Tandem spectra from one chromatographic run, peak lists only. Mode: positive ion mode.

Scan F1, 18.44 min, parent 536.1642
below 5%	239.0950; 503.1080
5-25%	147.0656; 167.0554; 221.0843; 223.0638; 326.9658; 341.0177; 344.9765; 359.0286
25-60%	149.0448
above 60% of base peak	281.0512; 299.0616; 415.0368

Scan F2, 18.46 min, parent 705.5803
below 5%	124.9998
5-25%	186.0778
25-60%	185.0769
above 60% of base peak	184.0732

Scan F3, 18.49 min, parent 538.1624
5-25%	147.0656; 151.0416; 221.0846; 328.9631; 343.0153
25-60%	282.0517; 300.0619; 346.9745
above 60% of base peak	149.0448; 281.0511; 283.0482; 299.0616; 301.0590; 417.0347

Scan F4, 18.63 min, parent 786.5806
5-25%	187.0545; 645.5873; 743.4413
25-60%	185.0575; 186.0603
above 60% of base peak	184.0349

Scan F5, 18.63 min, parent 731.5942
below 5%	124.9996
5-25%	186.0776
25-60%	185.0769
above 60% of base peak	184.0732

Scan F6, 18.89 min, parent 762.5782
below 5%	124.9998
5-25%	187.0810
25-60%	185.0768; 186.0776
above 60% of base peak	184.0732

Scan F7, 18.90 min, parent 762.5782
below 5%	188.1657; 499.4663
5-25%	186.9982
25-60%	185.0582; 186.0465
above 60% of base peak	184.0385

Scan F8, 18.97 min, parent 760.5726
5-25%	185.9992
25-60%	184.9972
above 60% of base peak	184.0381

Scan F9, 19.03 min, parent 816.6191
below 5%	184.1504; 478.5185; 504.3583; 505.4075; 526.1993; 529.3549; 633.4109; 799.6893
5-25%	502.3753; 664.0089; 675.3499; 687.8252; 757.4406
above 60% of base peak	758.6028

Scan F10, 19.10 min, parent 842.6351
below 5%	163.9677; 233.2099; 334.9852; 499.5205; 637.5197
5-25%	146.9819; 659.5012
above 60% of base peak	184.0733

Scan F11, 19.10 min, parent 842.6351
5-25%	184.0593; 659.5261
above 60% of base peak	783.4186; 784.4880

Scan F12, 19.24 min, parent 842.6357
5-25%	659.4552; 782.5285
25-60%	784.5645
above 60% of base peak	783.4089

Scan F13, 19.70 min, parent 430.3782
below 5%	175.1650
5-25%	163.0749; 166.0132; 190.9784; 219.1663; 387.3763; 401.3382; 402.3610; 411.3765; 412.3611
25-60%	164.0735; 205.0982; 430.3810
above 60% of base peak	165.0547

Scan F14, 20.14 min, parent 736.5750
below 5%	124.9998
5-25%	185.0769; 186.0777
above 60% of base peak	184.0733

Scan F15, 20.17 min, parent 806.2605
below 5%	184.0142; 238.0903; 535.1011; 746.5883; 755.8338
5-25%	237.1338; 239.1389; 623.4775
25-60%	747.4594
above 60% of base peak	757.0909

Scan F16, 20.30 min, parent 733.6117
5-25%	186.0777
25-60%	185.0769
above 60% of base peak	184.0733

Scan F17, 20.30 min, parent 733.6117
5-25%	186.0719; 715.6192
25-60%	185.0196
above 60% of base peak	183.9945

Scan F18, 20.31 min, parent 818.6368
below 5%	505.2596; 635.4801; 675.8367; 801.4727
5-25%	184.0156; 504.3233; 758.7309; 759.4774
above 60% of base peak	760.5135

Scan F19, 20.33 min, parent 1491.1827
below 5%	713.6097; 745.4408; 1432.0328
5-25%	774.5165
25-60%	731.4849
above 60% of base peak	760.4983; 943.5101

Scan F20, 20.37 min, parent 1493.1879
below 5%	713.5728; 714.7860
5-25%	774.5674; 775.5779; 776.7131
25-60%	731.6031; 733.6042; 762.5994; 943.6412
above 60% of base peak	732.6050; 760.5827; 761.5553; 944.6451; 945.6217

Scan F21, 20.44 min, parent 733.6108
5-25%	186.0775
25-60%	185.0768
above 60% of base peak	184.0731

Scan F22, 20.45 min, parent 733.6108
5-25%	186.0123; 715.5377
25-60%	184.9874
above 60% of base peak	184.0110

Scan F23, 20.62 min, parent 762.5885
below 5%	378.2701; 385.3742
5-25%	185.9899
25-60%	185.0086
above 60% of base peak	184.0172

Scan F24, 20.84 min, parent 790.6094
below 5%	124.9996
5-25%	187.0811
25-60%	185.0768; 186.0776
above 60% of base peak	184.0732

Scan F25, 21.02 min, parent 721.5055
below 5%	190.0247; 225.9731; 268.9933; 271.8647; 319.3744; 479.9512; 546.5973; 619.2869; 621.3563; 685.7836
5-25%	185.0767; 280.2997
above 60% of base peak	184.0732

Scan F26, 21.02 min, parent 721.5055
below 5%	470.8751; 623.6344; 647.4893; 662.6004; 704.4084
5-25%	185.0112; 280.2051; 580.5718; 591.4987; 597.5909; 661.5406; 663.4250; 677.7913
above 60% of base peak	184.0629

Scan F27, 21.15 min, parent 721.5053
below 5%	124.9996
5-25%	185.0767; 186.0775
above 60% of base peak	184.0731

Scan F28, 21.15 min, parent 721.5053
below 5%	479.3954; 597.6138; 661.4987; 704.0474
5-25%	186.0011; 480.3074; 481.4097
25-60%	185.0379
above 60% of base peak	184.0427

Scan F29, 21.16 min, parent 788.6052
below 5%	124.9998
5-25%	185.0769; 186.0777
above 60% of base peak	184.0733

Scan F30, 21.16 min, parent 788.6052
below 5%	185.9695; 745.5791
5-25%	185.0302; 504.2329
above 60% of base peak	184.0386

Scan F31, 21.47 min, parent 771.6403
below 5%	184.9738; 712.5063
5-25%	711.4845; 753.5999
above 60% of base peak	184.0036

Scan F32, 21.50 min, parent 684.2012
5-25%	147.0656; 239.0952; 266.9991; 281.0513; 285.0099; 299.0617; 400.9843
25-60%	149.0449; 221.0844; 225.0429; 429.0887
above 60% of base peak	341.0177; 355.0701; 359.0287

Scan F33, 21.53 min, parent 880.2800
below 5%	163.0604; 223.0636
5-25%	238.0798; 239.0757; 311.0978
above 60% of base peak	237.0793

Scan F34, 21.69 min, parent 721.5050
5-25%	185.0771
above 60% of base peak	184.0731

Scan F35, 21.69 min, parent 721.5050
below 5%	591.4470; 596.6237; 634.6009; 639.4708
5-25%	185.0755; 575.5779; 597.4586; 661.3435; 663.4767; 685.6552; 702.6333; 703.5889; 704.5013
above 60% of base peak	183.9860

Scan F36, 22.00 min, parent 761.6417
5-25%	185.9559; 743.5156
25-60%	184.9926
above 60% of base peak	183.9989

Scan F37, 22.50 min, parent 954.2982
below 5%	163.0606; 207.0694; 311.0976
5-25%	223.0638; 238.0798; 239.0758
above 60% of base peak	237.0793

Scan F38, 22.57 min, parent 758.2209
5-25%	147.0658; 239.0953; 344.9768; 429.0889
25-60%	184.0735; 221.0846; 225.0431; 355.0704; 359.0289; 415.0373
above 60% of base peak	149.0450; 281.0515; 299.0620; 341.0180

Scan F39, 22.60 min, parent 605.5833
below 5%	300.1643
5-25%	569.7592; 587.6909
above 60% of base peak	299.2885; 346.3447; 570.5604; 588.5548

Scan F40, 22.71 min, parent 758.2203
5-25%	147.0655; 239.0953; 344.9761; 429.0885
25-60%	221.0843; 225.0428; 355.0699; 359.0286; 415.0367
above 60% of base peak	149.0448; 184.0732; 281.0511; 299.0615; 341.0174

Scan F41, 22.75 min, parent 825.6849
below 5%	642.5546
5-25%	765.5146
25-60%	766.4659; 807.5497
above 60% of base peak	183.9561

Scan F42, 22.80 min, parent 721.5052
5-25%	164.0654; 194.9757; 216.9530; 256.0304; 446.3444; 450.9843; 480.2890; 579.3210; 657.9342
25-60%	596.5911; 597.5986
above 60% of base peak	184.0734

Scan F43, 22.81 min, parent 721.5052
5-25%	591.4341; 632.6837; 665.3585; 675.4979; 692.5168; 694.5904; 712.2269
25-60%	597.6118; 663.4216; 704.6512
above 60% of base peak	596.6231; 661.5610; 702.8032; 703.7155

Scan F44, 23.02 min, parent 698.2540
below 5%	209.0117; 313.1140
5-25%	147.0658; 167.0556; 207.0325; 355.0702; 369.1219
25-60%	149.0449; 239.0952; 281.0514; 295.1033; 299.0619
above 60% of base peak	221.0845; 225.0430

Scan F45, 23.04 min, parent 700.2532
5-25%	207.0325; 222.0847; 226.0432; 227.0393; 283.0482; 297.1005
25-60%	149.0449; 223.0807; 239.0951; 281.0507; 295.1031; 299.0615
above 60% of base peak	221.0844; 225.0428

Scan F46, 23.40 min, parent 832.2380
5-25%	184.0731; 225.0429; 239.0951; 266.9990; 285.0097; 341.0176; 359.0285; 400.9844
25-60%	149.0448; 221.0844; 281.0512; 299.0616; 415.0370
above 60% of base peak	355.0699

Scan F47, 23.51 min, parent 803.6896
5-25%	184.9720; 185.9495; 784.5646; 785.5505
above 60% of base peak	183.9824

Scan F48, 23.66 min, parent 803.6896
below 5%	185.9894
5-25%	184.9856; 784.6477; 785.6570
above 60% of base peak	184.0408

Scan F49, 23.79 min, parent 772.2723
below 5%	184.0736; 209.0119
5-25%	147.0657; 167.0555; 207.0324; 295.1032; 355.0699; 369.1220
25-60%	149.0449; 239.0952; 281.0512; 299.0618
above 60% of base peak	221.0845; 225.0430

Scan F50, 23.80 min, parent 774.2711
5-25%	207.0322; 222.0847; 223.0807; 227.0392; 282.0515; 283.0481; 295.1032; 299.0615
25-60%	149.0448; 184.0733; 225.0429; 239.0951; 281.0512
above 60% of base peak	221.0844

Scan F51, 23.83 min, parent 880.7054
below 5%	593.3987; 594.5259; 697.5830; 820.4934; 821.5681; 822.4981; 861.6109; 862.5989
5-25%	185.0046; 186.0355
above 60% of base peak	184.0318

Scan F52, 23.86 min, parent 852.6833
below 5%	566.3963
5-25%	792.6335; 793.5986
above 60% of base peak	184.0353; 852.6896

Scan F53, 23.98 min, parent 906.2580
5-25%	239.0950; 285.0096; 400.9846; 415.0365
25-60%	149.0448; 225.0427; 281.0510; 299.0615; 359.0285; 429.0883
above 60% of base peak	184.0732; 221.0843; 341.0176; 355.0698

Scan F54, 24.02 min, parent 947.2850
25-60%	120.0050; 151.0747; 163.9249; 198.9533; 288.9925; 447.2972; 468.0946; 512.8081; 882.2327; 883.6943; 889.5840
above 60% of base peak	184.0728

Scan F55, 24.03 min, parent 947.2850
5-25%	548.4266; 562.4487; 810.7150; 811.5637; 827.7247; 912.4508; 930.6254
25-60%	886.5399; 887.5222; 888.5026; 910.9445; 911.6860; 929.7107
above 60% of base peak	928.6000

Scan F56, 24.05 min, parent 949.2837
5-25%	615.4855; 829.5391; 871.6906; 902.7297; 940.7850
25-60%	682.3879; 771.6592; 864.5769; 913.6000; 930.5265; 932.7136
above 60% of base peak	863.5772; 889.5230; 931.4207

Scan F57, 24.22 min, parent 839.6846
5-25%	146.9818; 654.6155; 779.6118
25-60%	655.6193; 839.6893
above 60% of base peak	656.6224; 780.6146

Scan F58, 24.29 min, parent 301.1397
5-25%	127.1102; 165.0578; 187.1025; 214.2745; 271.0963
25-60%	101.0347; 153.1107; 243.0444; 253.2811; 273.0702; 284.2096
above 60% of base peak	130.9180; 131.9588; 212.8897

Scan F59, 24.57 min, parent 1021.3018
5-25%	960.2408; 963.8873
25-60%	671.6054; 711.5125; 735.5054; 907.4183; 961.1149; 962.6440
above 60% of base peak	851.6470; 961.9250; 985.2656; 994.3075; 1002.8024; 1003.6957

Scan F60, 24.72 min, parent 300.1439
5-25%	106.0417; 112.0133; 121.0952; 141.0246; 147.1353; 150.9281; 194.0811; 199.8987; 214.0890; 240.9620; 252.2871; 271.0346
25-60%	239.8341
above 60% of base peak	283.2213

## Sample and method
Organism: Homo sapiens
Mass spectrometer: LTQ Velos ETD
Study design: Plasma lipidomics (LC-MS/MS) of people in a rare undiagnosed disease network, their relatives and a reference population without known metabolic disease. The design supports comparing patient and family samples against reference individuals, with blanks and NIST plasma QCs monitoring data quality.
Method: LC-MS/MS lipidomics positive mode
Material: blood plasma
Clinical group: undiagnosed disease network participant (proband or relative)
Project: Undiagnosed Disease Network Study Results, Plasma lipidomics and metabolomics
